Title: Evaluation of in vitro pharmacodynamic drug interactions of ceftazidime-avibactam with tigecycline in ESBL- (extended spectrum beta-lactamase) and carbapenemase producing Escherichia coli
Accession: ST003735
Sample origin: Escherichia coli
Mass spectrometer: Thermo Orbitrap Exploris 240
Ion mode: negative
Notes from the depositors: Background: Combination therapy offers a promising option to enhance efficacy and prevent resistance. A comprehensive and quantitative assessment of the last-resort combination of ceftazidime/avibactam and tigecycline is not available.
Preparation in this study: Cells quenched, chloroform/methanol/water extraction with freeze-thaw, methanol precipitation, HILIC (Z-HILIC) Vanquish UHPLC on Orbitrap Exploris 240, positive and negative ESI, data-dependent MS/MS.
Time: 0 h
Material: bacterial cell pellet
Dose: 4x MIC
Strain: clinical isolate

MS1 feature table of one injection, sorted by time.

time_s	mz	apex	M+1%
591	141.0396	8.7e4	-
592	61.0182	2.1e6	-
592	180.9238	1.1e5	-
592	141.0408	7.3e4	-
593	145.0620	4.3e5	5
593	227.0652	1.4e5	-
594	61.0182	1.9e6	-
594	179.0563	1.3e5	-
594	155.0020	2.8e5	-
594	230.0396	1.7e5	7
595	61.0182	2.1e6	-
595	132.8682	3.1e5	-
596	89.0245	3.5e5	-
597	145.0621	2.5e5	-
598	61.0182	2.0e6	-
599	203.0233	1.3e5	10
599	132.8681	3.1e5	-
600	125.0433	3.5e5	9
600	136.8634	8.3e4	-
600	65.0146	1.7e5	-
601	130.9924	1.3e5	-
602	61.0182	2.0e6	-
602	284.1366	7.9e4	14
602	106.0412	1.4e5	-
602	116.9727	1.3e5	-
603	83.0252	3.7e5	-
603	132.8681	3.0e5	-
603	232.9249	9.0e4	-
604	61.0182	2.0e6	-
604	134.8663	1.0e5	-
604	134.8651	1.6e5	-
604	179.0383	1.1e5	-
604	141.0135	9.7e4	-
605	61.0182	2.1e6	-
605	73.0296	3.9e5	-
605	155.0020	3.4e5	-
606	132.8680	2.8e5	-
606	141.0214	1.0e5	-
606	784.1496	7.5e4	34
607	250.9818	1.2e5	-
609	251.0774	2.0e5	14
609	61.0182	2.0e6	-
609	190.0457	7.5e5	-
609	77.0286	5.7e5	-
609	282.0078	9.6e4	-
609	272.0488	9.4e4	-
609	278.0007	8.3e4	-
610	160.0825	1.7e6	-
610	239.0742	9.0e5	-
610	245.0601	3.5e5	-
610	107.0392	1.0e5	-
611	291.1142	1.4e5	-
611	61.0182	2.0e6	-
611	154.0624	8.2e4	-
612	166.0012	1.7e5	-
612	73.0296	3.8e5	-
614	60.0198	9.7e4	-
614	132.8680	2.7e5	-
614	266.0706	8.8e4	-
615	73.0296	3.9e5	-
615	259.1300	9.4e4	13
616	61.0181	2.0e6	-
616	89.0245	3.5e5	-
617	142.0204	4.2e5	-
617	321.0497	1.6e5	11
617	179.0383	1.4e5	-
618	61.0182	1.9e6	-
621	73.0296	3.9e5	-
621	89.0245	3.2e5	-
623	155.0019	3.5e5	-
624	60.0184	9.2e4	-
624	61.0182	2.0e6	-
624	237.0618	1.0e5	14
627	61.0182	2.0e6	-
627	179.0383	1.3e5	-
627	242.0857	9.9e4	-
628	73.0296	4.1e5	-
628	132.8681	2.7e5	-
629	83.0252	3.0e5	-
629	131.0352	2.0e5	5
630	61.0182	2.0e6	-
630	259.1301	1.1e5	13
630	136.8634	7.6e4	-
631	256.1305	1.8e5	12
633	116.9287	3.0e5	-
634	61.0182	2.0e6	-
639	155.0020	4.1e5	-
639	245.1145	8.5e4	-
640	89.0245	3.6e5	-
641	61.0182	2.0e6	-
643	83.0252	3.2e5	-
643	134.8949	2.9e5	-
643	377.0924	1.0e5	-
643	61.0182	2.1e6	-
645	61.0182	2.0e6	-
645	131.0352	1.5e5	-
645	91.0303	7.8e4	-
646	61.9890	1.1e5	-
646	119.9472	1.1e5	-
648	134.8951	3.0e5	-
648	330.0613	1.0e5	14
649	61.0182	1.9e6	-
651	61.0182	2.0e6	-
651	131.0353	3.0e5	-
651	132.8681	2.2e5	-
654	131.0352	3.3e5	-
654	61.9891	1.2e5	-
655	83.0252	3.4e5	-
656	410.5642	2.1e5	7
658	155.0020	4.5e5	4
658	61.0182	2.0e6	-
658	245.1144	2.4e5	11
659	61.0182	2.0e6	-
659	132.8680	2.8e5	-
659	288.1203	2.7e5	14
661	131.0352	3.5e5	-
661	249.0553	9.5e5	7
661	127.0014	3.1e5	-
661	132.8680	2.8e5	-
661	271.0372	1.1e5	10
663	155.0020	4.1e5	-
664	146.9661	2.1e6	-
664	73.0296	4.1e5	-
664	89.0245	3.3e5	-
664	131.0352	2.8e5	-
665	217.0032	7.4e5	-
665	276.0233	3.7e5	-
665	146.9661	2.0e6	-
667	61.0182	2.0e6	-
668	146.9661	2.1e6	-
672	278.0188	1.6e5	-
672	208.9348	1.4e5	-
672	272.8834	1.4e5	-
672	235.9538	7.8e4	-
673	410.0622	7.4e4	-
675	328.0587	8.6e5	-
675	155.0019	5.1e5	-
675	65.0146	1.9e5	-
675	635.1421	1.7e5	29
675	697.1032	9.5e4	26
676	653.1393	1.2e6	23
676	613.1600	3.1e5	25
676	675.1212	2.2e5	30
676	444.0333	1.8e5	11
676	445.9815	1.6e5	29
676	288.0663	1.4e5	-
676	325.9911	1.3e5	-
676	76.5199	1.1e5	-
676	715.1001	8.7e4	-
676	406.0024	7.7e5	13
676	307.0746	4.5e5	-
676	272.0890	3.7e5	13
676	347.0532	2.9e5	-
676	693.1183	2.6e5	25
676	424.0336	1.1e5	-
676	191.0199	8.3e4	-
677	428.0594	5.2e5	-
677	187.0250	2.7e5	6
677	329.0622	1.1e5	-
678	245.1144	9.9e5	13
678	344.0329	2.8e5	-
678	309.1095	8.7e4	-
678	78.9591	7.7e4	-
679	167.8777	5.5e5	-
679	429.0630	7.4e4	-
680	73.0296	4.4e5	-
680	178.8432	8.6e4	-
680	664.1178	7.4e4	-
680	169.8774	5.4e5	-
680	160.9116	2.2e5	-
680	158.9120	2.1e5	-
680	169.8748	2.1e5	-
680	171.8745	1.7e5	-
680	110.9854	8.9e4	-
680	176.8435	8.5e4	-
681	179.0383	1.6e5	11
682	123.9022	1.5e5	-
682	272.8834	1.5e5	-
682	146.9661	9.7e5	-
682	146.0460	1.5e5	-
682	208.9348	1.4e5	-
682	245.0600	7.8e4	-
682	250.9818	7.7e4	-
682	278.0007	7.3e4	-
683	116.9287	4.8e5	-
684	155.0019	5.0e5	-
684	73.5675	7.3e4	-
685	147.0493	2.5e5	-
685	61.0181	2.2e6	-
685	231.0236	1.7e5	-
685	133.0522	1.1e5	-
686	132.8680	2.0e5	-
686	89.0245	3.7e5	-
686	73.5677	2.6e5	-
686	744.1047	1.6e5	32
686	406.0024	1.3e5	18
687	158.9393	4.3e5	3
687	662.6033	3.1e5	10
688	134.8649	1.2e5	-
688	309.0400	8.2e4	-
